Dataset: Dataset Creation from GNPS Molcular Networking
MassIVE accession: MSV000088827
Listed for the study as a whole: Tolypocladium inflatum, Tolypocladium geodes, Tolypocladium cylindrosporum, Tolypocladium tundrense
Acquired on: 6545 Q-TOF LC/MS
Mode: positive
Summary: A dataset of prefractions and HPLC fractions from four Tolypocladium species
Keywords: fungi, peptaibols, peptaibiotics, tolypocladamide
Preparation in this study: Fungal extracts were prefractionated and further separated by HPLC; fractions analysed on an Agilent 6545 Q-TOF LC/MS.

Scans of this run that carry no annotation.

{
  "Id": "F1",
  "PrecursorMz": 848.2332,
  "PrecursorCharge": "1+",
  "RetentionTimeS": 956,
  "mz": [237.078, 238.078, 239.081, 848.231, 325.262, 459.137, 312.106, 334.227, 311.096],
  "y": [1000, 167, 129, 62, 46, 36, 32, 32, 30]
}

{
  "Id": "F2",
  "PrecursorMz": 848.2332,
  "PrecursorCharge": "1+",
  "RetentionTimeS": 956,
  "mz": [237.078, 238.078, 239.074, 355.069, 356.073, 240.082, 147.067, 224.027, 69.070, 311.096],
  "y": [1000, 238, 119, 61, 51, 50, 35, 31, 30, 30]
}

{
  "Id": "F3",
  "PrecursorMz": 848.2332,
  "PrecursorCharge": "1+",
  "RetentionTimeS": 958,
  "mz": [237.078, 238.079, 311.098, 239.077, 848.227, 460.130, 355.069],
  "y": [1000, 162, 121, 103, 57, 32, 32]
}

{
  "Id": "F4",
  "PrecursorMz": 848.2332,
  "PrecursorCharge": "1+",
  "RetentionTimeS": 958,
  "mz": [237.079, 238.079, 239.075, 311.099, 89.059, 355.069, 222.084, 199.134, 400.979],
  "y": [1000, 374, 123, 50, 45, 44, 43, 39, 36]
}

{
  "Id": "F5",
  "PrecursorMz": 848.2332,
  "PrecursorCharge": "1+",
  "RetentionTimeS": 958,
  "mz": [237.078, 238.078, 73.047, 239.074, 163.059, 221.084, 207.068, 311.097, 148.065, 205.049, 312.098, 240.076, 73.092],
  "y": [1000, 211, 116, 77, 60, 55, 55, 54, 49, 45, 45, 35, 30]
}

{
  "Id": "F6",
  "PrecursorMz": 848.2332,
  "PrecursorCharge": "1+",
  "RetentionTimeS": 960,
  "mz": [237.078, 73.047, 238.082, 239.076, 207.069, 266.996, 59.031, 311.097, 89.040, 208.033, 75.043, 281.048, 208.071],
  "y": [1000, 153, 140, 107, 65, 54, 47, 44, 41, 39, 36, 35, 34]
}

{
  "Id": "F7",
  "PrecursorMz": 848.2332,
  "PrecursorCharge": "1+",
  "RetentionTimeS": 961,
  "mz": [237.078, 238.079, 239.082, 848.234, 311.095, 101.060, 385.120, 387.113, 240.082, 355.068],
  "y": [1000, 195, 64, 59, 52, 50, 44, 41, 40, 32]
}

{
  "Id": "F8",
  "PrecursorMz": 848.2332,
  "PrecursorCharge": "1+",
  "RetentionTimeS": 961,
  "mz": [237.078, 238.080, 239.077, 73.046, 311.097, 341.015, 133.087, 355.068, 356.066],
  "y": [1000, 284, 108, 81, 47, 35, 33, 32, 32]
}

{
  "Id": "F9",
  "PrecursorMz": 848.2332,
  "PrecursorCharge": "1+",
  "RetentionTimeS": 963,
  "mz": [237.078, 238.079, 281.051, 207.066, 239.079, 73.046, 266.997, 400.979, 237.046, 134.096, 147.063, 282.048],
  "y": [1000, 246, 118, 78, 67, 62, 40, 39, 38, 37, 34, 32]
}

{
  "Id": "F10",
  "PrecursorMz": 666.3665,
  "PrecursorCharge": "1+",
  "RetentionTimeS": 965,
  "mz": [622.312, 621.307, 660.742, 509.191, 613.482, 243.176, 147.064, 566.237, 567.249, 666.374, 623.307, 360.168, 566.260, 529.797],
  "y": [1000, 785, 241, 229, 222, 211, 201, 161, 139, 122, 108, 96, 88, 83]
}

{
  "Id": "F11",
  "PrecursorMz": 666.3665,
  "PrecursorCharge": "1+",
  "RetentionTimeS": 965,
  "mz": [57.071, 81.067, 323.034, 321.032, 513.327, 272.215, 188.116, 434.155, 161.099, 213.158, 55.053, 422.440, 263.148, 148.122],
  "y": [1000, 797, 373, 328, 320, 307, 238, 232, 222, 152, 146, 52, 46, 39]
}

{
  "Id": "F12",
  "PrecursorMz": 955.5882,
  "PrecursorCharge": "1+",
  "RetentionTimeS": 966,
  "mz": [955.586, 921.397, 844.932, 938.445, 443.249],
  "y": [1000, 43, 22, 8, 6]
}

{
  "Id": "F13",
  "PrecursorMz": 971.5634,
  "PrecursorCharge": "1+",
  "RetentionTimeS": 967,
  "mz": [971.562, 872.475, 718.634, 637.295],
  "y": [1000, 116, 41, 21]
}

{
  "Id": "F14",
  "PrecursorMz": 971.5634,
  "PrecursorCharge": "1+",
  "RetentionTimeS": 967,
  "mz": [971.563, 310.329, 337.233, 859.438, 938.587, 427.233, 926.418, 872.496, 735.434, 969.560, 628.035, 402.985, 703.410, 730.365],
  "y": [1000, 358, 281, 238, 223, 197, 169, 165, 99, 83, 77, 68, 65, 61]
}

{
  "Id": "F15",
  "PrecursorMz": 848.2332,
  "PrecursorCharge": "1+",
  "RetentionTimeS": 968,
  "mz": [237.078, 238.081, 239.076, 73.047, 266.997, 207.031, 207.070, 311.103, 163.059, 223.025, 326.962],
  "y": [1000, 219, 120, 99, 91, 75, 60, 46, 42, 41, 33]
}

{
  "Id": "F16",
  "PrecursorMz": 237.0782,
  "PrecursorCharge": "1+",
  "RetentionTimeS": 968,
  "mz": [73.046, 165.050, 89.042, 91.051, 77.039, 178.077, 138.047, 58.025, 74.050, 59.032, 180.082],
  "y": [1000, 228, 203, 165, 154, 110, 97, 85, 61, 56, 33]
}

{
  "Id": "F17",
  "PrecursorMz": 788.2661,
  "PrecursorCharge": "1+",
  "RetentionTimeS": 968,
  "mz": [237.078, 73.047, 238.079, 207.068, 239.076, 207.031, 95.083, 209.029, 459.019, 361.785, 89.042, 281.049],
  "y": [1000, 262, 186, 156, 124, 71, 48, 39, 37, 34, 32, 31]
}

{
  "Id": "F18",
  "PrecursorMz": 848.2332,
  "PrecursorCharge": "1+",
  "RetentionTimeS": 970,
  "mz": [237.079, 238.078, 73.047, 207.068, 239.080, 163.058],
  "y": [1000, 183, 128, 76, 58, 39]
}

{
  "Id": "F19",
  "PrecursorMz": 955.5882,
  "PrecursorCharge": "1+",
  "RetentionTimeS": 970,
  "mz": [955.586, 82.074, 239.163, 280.223, 596.355, 443.327, 458.259, 379.304, 677.395, 660.600, 704.433, 787.451, 521.416, 810.074],
  "y": [1000, 73, 73, 71, 57, 55, 22, 22, 18, 16, 13, 13, 9, 7]
}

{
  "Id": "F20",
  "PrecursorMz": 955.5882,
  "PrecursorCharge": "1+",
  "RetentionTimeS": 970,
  "mz": [955.588, 443.242, 97.026, 301.176, 427.247, 734.436, 677.398, 703.421, 445.249, 638.417, 898.502, 704.411, 425.224, 481.299],
  "y": [1000, 356, 210, 196, 162, 135, 130, 102, 82, 80, 64, 63, 61, 59]
}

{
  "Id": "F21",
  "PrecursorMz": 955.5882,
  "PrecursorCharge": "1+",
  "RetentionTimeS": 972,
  "mz": [955.590, 677.398, 458.255, 220.176, 301.175, 314.182, 370.203, 402.978, 443.236, 632.362, 369.196, 331.077, 735.416, 706.427],
  "y": [1000, 250, 245, 239, 227, 215, 189, 187, 178, 166, 150, 137, 131, 114]
}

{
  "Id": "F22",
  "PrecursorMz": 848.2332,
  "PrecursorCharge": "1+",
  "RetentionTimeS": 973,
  "mz": [237.078, 238.080, 239.078, 311.096, 848.230],
  "y": [1000, 157, 116, 79, 53]
}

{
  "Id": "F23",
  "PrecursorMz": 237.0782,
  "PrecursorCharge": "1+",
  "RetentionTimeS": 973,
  "mz": [73.046, 206.054, 69.070, 167.083, 225.072, 59.032, 74.051],
  "y": [1000, 258, 256, 106, 84, 81, 39]
}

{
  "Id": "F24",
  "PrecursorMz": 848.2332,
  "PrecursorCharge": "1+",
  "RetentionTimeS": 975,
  "mz": [237.078, 238.079, 239.077, 311.097, 372.099, 848.238, 385.115, 281.047, 371.096],
  "y": [1000, 210, 126, 80, 68, 43, 34, 33, 30]
}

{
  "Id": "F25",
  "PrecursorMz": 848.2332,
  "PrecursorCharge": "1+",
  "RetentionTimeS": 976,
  "mz": [237.078, 238.081, 239.076, 848.232, 311.096, 355.066],
  "y": [1000, 332, 151, 76, 67, 57]
}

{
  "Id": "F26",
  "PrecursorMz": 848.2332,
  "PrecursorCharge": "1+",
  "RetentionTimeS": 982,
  "mz": [237.078, 238.081, 239.078, 73.045, 208.030],
  "y": [1000, 211, 114, 33, 31]
}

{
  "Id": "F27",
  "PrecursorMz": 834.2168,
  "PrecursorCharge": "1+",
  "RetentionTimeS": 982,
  "mz": [355.071, 73.047, 266.998, 356.068, 281.052, 341.016, 297.078, 342.013, 357.068, 223.066, 225.059, 207.029, 373.098, 208.040],
  "y": [1000, 789, 748, 547, 428, 382, 368, 342, 303, 228, 199, 190, 167, 150]
}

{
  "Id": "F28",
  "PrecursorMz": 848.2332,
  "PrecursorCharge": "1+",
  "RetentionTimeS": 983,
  "mz": [237.078, 238.081, 311.098, 239.077, 848.232, 385.114, 841.091, 59.061, 89.040],
  "y": [1000, 184, 84, 71, 65, 56, 43, 37, 35]
}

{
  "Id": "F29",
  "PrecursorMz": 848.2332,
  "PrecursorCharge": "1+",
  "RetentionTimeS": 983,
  "mz": [237.078, 238.080, 73.047, 239.079, 207.070, 267.997, 207.029, 281.049, 163.058, 133.051, 241.082],
  "y": [1000, 214, 152, 125, 102, 50, 48, 42, 36, 34, 30]
}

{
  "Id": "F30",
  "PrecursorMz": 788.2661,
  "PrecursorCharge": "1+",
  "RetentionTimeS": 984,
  "mz": [237.079, 238.079, 311.095, 239.076, 788.262, 385.122, 505.105],
  "y": [1000, 193, 154, 101, 64, 36, 35]
}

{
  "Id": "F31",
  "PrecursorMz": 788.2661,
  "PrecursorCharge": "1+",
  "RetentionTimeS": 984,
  "mz": [237.078, 238.080, 73.046, 239.076, 207.068, 89.041, 95.083, 67.054, 74.046, 137.129, 207.030, 75.043, 59.048, 139.013],
  "y": [1000, 255, 216, 97, 74, 72, 57, 50, 43, 43, 40, 38, 36, 36]
}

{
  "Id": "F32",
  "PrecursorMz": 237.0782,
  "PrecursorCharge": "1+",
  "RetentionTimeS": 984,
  "mz": [237.077, 207.066, 73.046, 74.045, 123.080, 166.125, 160.077, 158.059, 225.112, 222.093, 111.045, 160.117, 85.102, 209.064],
  "y": [1000, 632, 528, 334, 178, 143, 131, 116, 107, 102, 80, 65, 57, 28]
}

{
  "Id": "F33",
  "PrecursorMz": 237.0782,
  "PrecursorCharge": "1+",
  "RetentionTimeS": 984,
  "mz": [73.047, 158.106, 59.030, 147.067, 89.040, 133.011, 222.124, 181.100, 130.062, 204.084, 81.989],
  "y": [1000, 343, 238, 228, 170, 151, 151, 88, 83, 71, 39]
}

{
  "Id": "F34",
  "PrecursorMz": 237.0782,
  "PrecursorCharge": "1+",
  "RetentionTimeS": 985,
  "mz": [73.048, 59.032, 75.044, 147.054, 151.054],
  "y": [1000, 531, 373, 182, 54]
}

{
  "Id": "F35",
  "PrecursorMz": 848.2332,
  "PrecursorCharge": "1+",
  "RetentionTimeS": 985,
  "mz": [237.078, 238.080, 239.078, 848.232, 311.096, 357.066],
  "y": [1000, 159, 118, 71, 66, 31]
}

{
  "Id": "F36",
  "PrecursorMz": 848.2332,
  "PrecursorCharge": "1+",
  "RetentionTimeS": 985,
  "mz": [237.079, 238.080, 73.047, 239.078, 207.032, 207.066, 281.050, 147.064, 89.042, 208.030, 147.117, 311.095],
  "y": [1000, 282, 219, 116, 104, 93, 82, 77, 54, 37, 35, 34]
}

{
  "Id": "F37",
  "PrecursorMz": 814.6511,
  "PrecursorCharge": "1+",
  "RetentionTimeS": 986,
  "mz": [814.653, 90.088, 241.158, 311.098, 782.512, 651.139, 727.577, 282.051, 532.396],
  "y": [1000, 132, 112, 90, 86, 64, 41, 26, 20]
}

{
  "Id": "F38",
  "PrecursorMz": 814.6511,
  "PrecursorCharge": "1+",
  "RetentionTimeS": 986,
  "mz": [728.585, 727.581, 814.649, 266.997, 728.626, 741.609, 740.616, 729.580, 727.436, 740.352, 164.107, 113.057, 432.305, 221.088],
  "y": [1000, 772, 599, 378, 298, 278, 257, 220, 149, 145, 136, 102, 97, 90]
}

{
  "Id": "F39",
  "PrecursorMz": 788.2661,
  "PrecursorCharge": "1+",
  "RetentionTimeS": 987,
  "mz": [237.079, 238.081, 207.069, 73.047, 239.078, 59.050, 281.058, 207.026, 240.071, 133.048, 222.082, 208.063, 209.069, 119.086],
  "y": [1000, 274, 203, 160, 123, 107, 94, 75, 69, 66, 62, 62, 62, 56]
}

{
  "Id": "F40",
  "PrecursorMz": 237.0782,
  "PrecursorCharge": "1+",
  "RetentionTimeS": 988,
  "mz": [73.047, 60.035, 146.056, 65.037, 77.039, 165.067, 144.086, 89.041, 171.090, 59.031, 223.109, 155.057, 195.093, 74.051],
  "y": [1000, 329, 296, 280, 272, 169, 169, 152, 94, 93, 84, 79, 79, 60]
}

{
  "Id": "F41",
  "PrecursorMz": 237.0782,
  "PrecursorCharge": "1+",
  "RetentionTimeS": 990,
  "mz": [73.047, 116.046, 118.058, 147.063, 75.045, 133.013, 183.069, 146.061, 94.066, 134.054, 91.057, 167.077],
  "y": [1000, 153, 147, 143, 138, 89, 76, 64, 55, 48, 47, 38]
}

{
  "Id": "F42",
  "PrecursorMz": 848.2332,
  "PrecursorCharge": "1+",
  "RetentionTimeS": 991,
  "mz": [237.078, 238.079, 239.076, 848.238, 371.097, 311.097],
  "y": [1000, 229, 104, 70, 59, 44]
}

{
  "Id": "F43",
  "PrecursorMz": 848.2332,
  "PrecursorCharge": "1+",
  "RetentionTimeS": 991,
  "mz": [237.078, 238.079, 73.047, 207.068, 239.077, 341.013],
  "y": [1000, 204, 164, 162, 39, 38]
}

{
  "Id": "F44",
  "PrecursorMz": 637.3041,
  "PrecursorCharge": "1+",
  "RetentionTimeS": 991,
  "mz": [637.302, 581.240, 222.191, 57.068, 582.241, 393.080, 467.704, 219.120, 525.179, 339.267, 531.158, 622.505, 339.323, 265.031],
  "y": [1000, 414, 290, 220, 154, 144, 114, 88, 86, 79, 61, 59, 54, 32]
}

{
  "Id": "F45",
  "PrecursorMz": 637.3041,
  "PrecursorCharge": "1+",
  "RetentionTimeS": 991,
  "mz": [525.172, 337.023, 393.086, 376.199, 260.991, 147.064, 301.098, 582.241, 283.265, 208.104, 382.744, 136.018, 256.234, 295.103],
  "y": [1000, 599, 534, 515, 513, 511, 384, 344, 320, 228, 204, 197, 188, 175]
}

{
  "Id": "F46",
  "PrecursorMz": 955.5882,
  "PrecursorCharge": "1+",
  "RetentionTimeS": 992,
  "mz": [955.587, 489.052, 73.026, 223.074, 874.951],
  "y": [1000, 128, 42, 33, 25]
}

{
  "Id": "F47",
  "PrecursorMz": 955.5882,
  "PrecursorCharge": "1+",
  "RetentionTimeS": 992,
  "mz": [955.590, 184.070, 219.140, 199.108, 677.398, 281.048, 583.366, 185.108, 663.411, 611.982, 901.514],
  "y": [1000, 219, 114, 110, 89, 75, 74, 70, 36, 22, 16]
}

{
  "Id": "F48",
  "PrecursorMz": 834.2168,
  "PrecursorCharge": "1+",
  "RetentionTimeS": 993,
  "mz": [355.069, 73.046, 282.051, 356.070, 281.050, 372.104, 430.083, 341.017, 266.998, 267.998, 208.029, 223.062, 147.064, 225.059],
  "y": [1000, 830, 721, 628, 540, 503, 373, 365, 302, 301, 296, 270, 197, 182]
}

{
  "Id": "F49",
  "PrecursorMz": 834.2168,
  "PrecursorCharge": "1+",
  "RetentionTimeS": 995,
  "mz": [355.068, 356.069, 282.048, 223.064, 73.047, 342.012, 341.015, 213.163, 281.050, 147.066, 283.046, 207.033, 134.043, 429.086],
  "y": [1000, 709, 569, 513, 491, 414, 374, 232, 217, 208, 186, 183, 175, 170]
}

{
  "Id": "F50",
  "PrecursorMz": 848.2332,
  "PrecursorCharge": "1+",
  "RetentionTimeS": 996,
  "mz": [237.079, 238.079, 239.075, 311.097, 848.233, 371.100, 312.096, 355.070, 817.201],
  "y": [1000, 344, 112, 90, 78, 58, 43, 39, 32]
}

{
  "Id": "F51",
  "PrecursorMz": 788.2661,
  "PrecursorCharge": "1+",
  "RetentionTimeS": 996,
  "mz": [237.079, 238.079, 239.075, 311.096, 147.065, 357.063, 136.119, 59.051, 266.997, 221.084, 163.056, 282.060],
  "y": [1000, 193, 161, 114, 51, 50, 49, 36, 35, 34, 34, 32]
}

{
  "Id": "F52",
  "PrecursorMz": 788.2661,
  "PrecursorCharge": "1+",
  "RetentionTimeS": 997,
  "mz": [237.078, 238.081, 239.077, 207.067, 186.081, 324.978, 73.048, 163.057, 145.102],
  "y": [1000, 189, 176, 47, 43, 43, 39, 34, 31]
}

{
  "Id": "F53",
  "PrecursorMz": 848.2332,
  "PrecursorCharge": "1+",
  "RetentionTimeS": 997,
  "mz": [237.078, 238.078, 239.077, 311.096, 848.231, 355.068],
  "y": [1000, 221, 113, 50, 46, 41]
}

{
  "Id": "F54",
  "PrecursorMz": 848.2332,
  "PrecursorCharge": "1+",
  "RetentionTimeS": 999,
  "mz": [237.078, 238.079, 239.076, 311.097, 355.067, 163.061, 356.072],
  "y": [1000, 217, 125, 81, 65, 41, 30]
}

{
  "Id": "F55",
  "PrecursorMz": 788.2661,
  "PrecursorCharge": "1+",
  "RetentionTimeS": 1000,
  "mz": [237.079, 207.068, 238.080, 239.076, 221.082, 73.045, 89.041, 207.033, 281.055, 163.059, 147.067, 223.080, 223.021, 84.063],
  "y": [1000, 248, 236, 147, 84, 76, 66, 64, 64, 63, 53, 52, 47, 41]
}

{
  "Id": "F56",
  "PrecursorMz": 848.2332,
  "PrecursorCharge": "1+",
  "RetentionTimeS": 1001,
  "mz": [237.079, 238.081, 239.075, 311.096, 355.070],
  "y": [1000, 138, 104, 64, 61]
}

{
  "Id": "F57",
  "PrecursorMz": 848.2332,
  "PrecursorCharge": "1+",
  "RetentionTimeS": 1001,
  "mz": [237.079, 238.078, 239.074, 73.046, 207.067, 163.061, 266.997, 147.066],
  "y": [1000, 184, 141, 135, 71, 39, 39, 31]
}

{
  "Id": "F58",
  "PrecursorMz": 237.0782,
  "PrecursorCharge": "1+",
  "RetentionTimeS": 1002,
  "mz": [73.046, 77.039, 75.042, 164.068, 146.060, 71.030, 68.063, 135.010, 203.085, 224.092, 169.082, 147.054, 130.030, 154.065],
  "y": [1000, 195, 172, 158, 149, 128, 123, 119, 111, 105, 93, 93, 91, 52]
}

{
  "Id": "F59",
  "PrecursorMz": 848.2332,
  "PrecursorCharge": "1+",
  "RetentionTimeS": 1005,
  "mz": [237.078, 238.078, 239.076, 73.046, 147.065, 207.069, 89.042, 341.016, 223.027, 163.058, 266.998],
  "y": [1000, 229, 169, 121, 56, 50, 47, 45, 34, 33, 31]
}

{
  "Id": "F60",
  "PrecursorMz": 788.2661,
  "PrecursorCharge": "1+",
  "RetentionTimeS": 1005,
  "mz": [237.078, 238.081, 239.075, 311.095, 295.102, 788.265, 385.117, 237.050, 296.084, 602.513, 124.081, 281.048],
  "y": [1000, 221, 147, 73, 54, 44, 41, 40, 38, 36, 34, 31]
}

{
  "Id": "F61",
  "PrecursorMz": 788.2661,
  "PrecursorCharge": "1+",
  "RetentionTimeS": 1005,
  "mz": [237.079, 238.081, 239.077, 87.043, 282.054, 89.058, 73.046, 387.114],
  "y": [1000, 254, 153, 61, 37, 33, 32, 30]
}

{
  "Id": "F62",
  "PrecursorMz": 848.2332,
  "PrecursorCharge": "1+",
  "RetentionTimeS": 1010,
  "mz": [237.078, 238.080, 239.078, 311.098, 355.068, 207.069, 341.015, 281.055],
  "y": [1000, 308, 150, 83, 56, 55, 36, 34]
}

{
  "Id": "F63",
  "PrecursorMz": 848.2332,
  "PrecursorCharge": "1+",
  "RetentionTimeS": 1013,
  "mz": [237.078, 238.081, 239.075, 311.097, 73.047, 207.068, 221.085],
  "y": [1000, 279, 109, 68, 54, 38, 32]
}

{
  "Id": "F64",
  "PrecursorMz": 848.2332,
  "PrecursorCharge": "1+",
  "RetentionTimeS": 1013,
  "mz": [237.079, 238.080, 73.047, 239.077, 207.068, 207.030, 311.098, 147.065, 163.059, 281.049, 266.998],
  "y": [1000, 204, 134, 125, 77, 56, 55, 47, 39, 36, 35]
}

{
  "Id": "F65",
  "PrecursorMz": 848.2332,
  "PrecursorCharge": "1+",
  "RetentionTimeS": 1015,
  "mz": [237.078, 238.079, 311.098, 385.116, 848.235, 239.075, 355.069, 371.100, 356.066],
  "y": [1000, 258, 85, 78, 68, 67, 63, 35, 31]
}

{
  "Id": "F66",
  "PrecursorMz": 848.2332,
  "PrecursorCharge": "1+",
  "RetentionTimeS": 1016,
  "mz": [237.078, 238.079, 207.068, 239.077, 73.047, 209.035, 266.996, 208.072, 208.033, 95.083, 221.085, 163.059],
  "y": [1000, 377, 134, 96, 95, 37, 37, 34, 34, 32, 31, 30]
}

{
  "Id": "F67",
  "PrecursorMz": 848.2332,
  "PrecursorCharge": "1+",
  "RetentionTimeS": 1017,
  "mz": [237.079, 238.079, 239.076, 311.097, 848.227, 355.069, 371.101, 221.079, 312.099, 385.116],
  "y": [1000, 320, 121, 102, 64, 50, 48, 42, 33, 32]
}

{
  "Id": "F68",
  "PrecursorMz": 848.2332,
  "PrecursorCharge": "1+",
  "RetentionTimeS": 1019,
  "mz": [237.078, 238.080, 207.068, 73.047, 239.078, 311.097, 89.040, 341.018, 74.049, 209.033],
  "y": [1000, 243, 183, 161, 91, 56, 41, 40, 38, 35]
}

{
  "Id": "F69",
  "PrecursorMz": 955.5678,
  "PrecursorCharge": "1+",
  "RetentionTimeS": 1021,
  "mz": [195.098, 309.277, 955.558, 135.113, 282.053, 341.028, 340.258],
  "y": [1000, 777, 548, 501, 318, 79, 35]
}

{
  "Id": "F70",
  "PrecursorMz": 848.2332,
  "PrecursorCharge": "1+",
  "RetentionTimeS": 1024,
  "mz": [237.078, 238.079, 73.046, 207.068, 239.079, 281.050, 207.032, 163.060, 266.999],
  "y": [1000, 315, 126, 101, 101, 58, 45, 39, 38]
}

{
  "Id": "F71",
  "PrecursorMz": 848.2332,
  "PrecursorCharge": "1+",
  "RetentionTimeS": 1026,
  "mz": [237.079, 238.080, 311.095, 239.075, 848.234, 385.112, 355.069],
  "y": [1000, 274, 127, 93, 70, 58, 41]
}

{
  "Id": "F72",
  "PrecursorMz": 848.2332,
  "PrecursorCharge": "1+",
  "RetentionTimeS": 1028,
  "mz": [237.078, 238.078, 311.097, 239.076, 848.228],
  "y": [1000, 152, 107, 84, 42]
}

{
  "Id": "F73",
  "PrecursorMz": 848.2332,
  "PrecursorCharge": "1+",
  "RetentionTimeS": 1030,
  "mz": [237.078, 238.080, 239.075, 73.047, 207.068, 281.049],
  "y": [1000, 176, 108, 97, 86, 51]
}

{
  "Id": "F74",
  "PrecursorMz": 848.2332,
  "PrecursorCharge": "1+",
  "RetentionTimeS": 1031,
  "mz": [237.079, 238.080, 207.067, 239.076, 73.047, 221.086, 164.059],
  "y": [1000, 192, 146, 108, 82, 43, 42]
}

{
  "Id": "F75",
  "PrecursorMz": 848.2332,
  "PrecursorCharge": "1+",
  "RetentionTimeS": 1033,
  "mz": [237.079, 238.078, 239.076, 73.046, 207.068, 281.052, 341.016, 89.040, 206.054, 267.001],
  "y": [1000, 191, 130, 63, 62, 61, 57, 46, 41, 41]
}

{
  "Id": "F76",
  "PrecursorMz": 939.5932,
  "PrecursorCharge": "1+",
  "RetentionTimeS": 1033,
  "mz": [939.587, 285.055, 673.461, 444.256, 539.406, 237.081, 662.413],
  "y": [1000, 184, 120, 84, 80, 65, 64]
}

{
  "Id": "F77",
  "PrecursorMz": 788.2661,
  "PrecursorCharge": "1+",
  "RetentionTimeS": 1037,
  "mz": [237.078, 238.079, 239.076, 207.031, 311.093, 89.059, 108.089, 313.094, 208.030],
  "y": [1000, 385, 188, 86, 86, 66, 46, 40, 39]
}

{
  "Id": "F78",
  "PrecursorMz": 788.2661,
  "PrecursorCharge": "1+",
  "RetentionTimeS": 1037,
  "mz": [237.078, 238.078, 207.066, 207.030, 283.051, 239.074, 58.065, 236.148, 89.042, 221.083, 496.399, 184.074, 266.992, 59.031],
  "y": [1000, 327, 130, 128, 89, 84, 74, 58, 57, 47, 44, 41, 39, 39]
}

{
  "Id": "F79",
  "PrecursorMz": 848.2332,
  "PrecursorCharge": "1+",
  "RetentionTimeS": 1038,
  "mz": [237.078, 238.079, 239.077, 73.047, 207.069, 223.027, 207.034, 163.060, 355.068, 282.047, 89.043],
  "y": [1000, 274, 174, 115, 101, 46, 43, 35, 35, 34, 30]
}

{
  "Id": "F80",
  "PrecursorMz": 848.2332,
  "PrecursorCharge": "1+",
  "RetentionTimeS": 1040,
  "mz": [237.079, 238.078, 207.068, 281.051, 73.046, 239.075, 207.031, 268.994, 163.060, 89.059, 133.049, 205.053, 149.042, 240.076],
  "y": [1000, 359, 144, 98, 81, 50, 41, 41, 40, 38, 37, 33, 32, 32]
}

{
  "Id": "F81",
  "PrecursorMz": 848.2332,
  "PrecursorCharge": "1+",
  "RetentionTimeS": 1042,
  "mz": [237.078, 238.081, 239.080, 163.060, 355.067, 311.096, 281.049],
  "y": [1000, 196, 125, 50, 43, 42, 33]
}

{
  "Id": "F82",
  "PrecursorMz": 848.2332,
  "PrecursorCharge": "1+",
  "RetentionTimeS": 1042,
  "mz": [237.078, 238.080, 73.047, 239.076, 207.069, 163.060, 89.042, 266.997, 209.064, 311.097],
  "y": [1000, 260, 161, 94, 81, 53, 37, 35, 33, 32]
}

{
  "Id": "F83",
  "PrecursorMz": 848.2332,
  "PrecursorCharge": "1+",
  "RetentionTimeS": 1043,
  "mz": [237.078, 238.079, 73.046, 207.067, 239.077, 147.063, 266.997],
  "y": [1000, 204, 126, 85, 63, 39, 38]
}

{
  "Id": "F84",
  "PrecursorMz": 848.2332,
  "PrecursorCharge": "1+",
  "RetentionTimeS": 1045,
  "mz": [237.078, 238.080, 311.094, 239.076, 848.237, 312.098, 281.049],
  "y": [1000, 261, 130, 118, 57, 46, 34]
}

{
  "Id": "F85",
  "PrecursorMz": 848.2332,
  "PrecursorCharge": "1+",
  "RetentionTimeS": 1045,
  "mz": [237.079, 238.079, 239.077, 355.068, 311.097, 281.050, 312.096],
  "y": [1000, 232, 156, 57, 56, 53, 31]
}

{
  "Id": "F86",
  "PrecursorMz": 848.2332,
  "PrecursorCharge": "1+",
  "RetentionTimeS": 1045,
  "mz": [237.079, 238.080, 73.047, 207.067, 239.079, 163.060, 311.098, 207.031, 59.031, 267.000],
  "y": [1000, 274, 152, 120, 96, 92, 62, 52, 32, 32]
}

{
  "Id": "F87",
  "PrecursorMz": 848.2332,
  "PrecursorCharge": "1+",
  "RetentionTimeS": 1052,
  "mz": [237.078, 238.079, 239.078, 311.098, 848.232, 386.112],
  "y": [1000, 176, 134, 76, 40, 34]
}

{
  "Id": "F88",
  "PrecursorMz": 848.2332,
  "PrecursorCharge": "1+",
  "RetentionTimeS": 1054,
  "mz": [237.078, 238.079, 239.076, 311.095, 848.237],
  "y": [1000, 217, 102, 99, 48]
}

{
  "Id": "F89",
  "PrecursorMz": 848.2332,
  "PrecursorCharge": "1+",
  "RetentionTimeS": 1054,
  "mz": [237.078, 238.079, 239.075, 311.095, 163.060],
  "y": [1000, 204, 130, 63, 42]
}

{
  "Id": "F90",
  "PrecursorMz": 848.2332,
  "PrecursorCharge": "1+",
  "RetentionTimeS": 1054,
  "mz": [237.078, 238.080, 73.046, 207.066, 239.078, 266.998, 355.072],
  "y": [1000, 169, 117, 65, 54, 49, 36]
}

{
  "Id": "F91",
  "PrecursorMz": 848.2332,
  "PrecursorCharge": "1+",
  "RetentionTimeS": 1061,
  "mz": [237.078, 238.080, 239.077, 311.096, 163.059, 312.099, 221.084, 355.068, 357.064],
  "y": [1000, 237, 149, 63, 42, 37, 37, 31, 30]
}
